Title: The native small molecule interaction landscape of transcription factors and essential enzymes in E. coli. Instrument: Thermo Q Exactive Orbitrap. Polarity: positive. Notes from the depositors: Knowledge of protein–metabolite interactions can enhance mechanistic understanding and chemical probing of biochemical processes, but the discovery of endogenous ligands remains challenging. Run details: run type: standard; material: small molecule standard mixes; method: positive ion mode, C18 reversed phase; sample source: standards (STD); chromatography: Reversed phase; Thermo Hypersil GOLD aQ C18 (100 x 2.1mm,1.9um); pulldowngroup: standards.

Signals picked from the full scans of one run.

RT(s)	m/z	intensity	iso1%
259	441.209	4.0e4	-
259	353.194	3.8e4	-
259	383.152	2.4e4	-
259	341.233	1.8e4	-
259	321.169	1.7e4	-
260	219.175	2.1e5	-
260	249.055	6.3e4	-
260	273.110	5.5e4	-
260	268.054	3.6e4	-
260	398.270	3.3e4	-
260	313.038	3.3e4	-
260	309.149	2.3e4	-
260	193.971	1.9e4	-
260	222.000	1.9e4	-
260	248.901	1.8e4	-
261	393.100	3.9e4	-
261	220.146	3.7e4	-
261	252.173	3.1e4	-
261	165.164	2.2e4	-
261	467.876	1.8e4	-
262	335.221	7.4e4	-
262	251.164	6.3e4	-
262	241.056	5.9e4	-
262	257.190	2.6e4	-
263	347.184	2.1e5	-
263	271.133	9.2e4	-
263	279.194	5.8e4	-
263	228.196	4.1e4	-
263	473.216	3.4e4	-
263	451.233	2.8e4	-
263	590.355	2.3e4	-
263	180.984	1.9e4	-
264	269.139	8.8e4	-
264	259.131	5.1e4	-
264	257.211	2.5e4	-
264	272.855	2.2e4	-
265	282.207	1.2e5	-
265	415.189	8.8e4	-
265	558.066	6.5e4	-
265	243.136	5.0e4	-
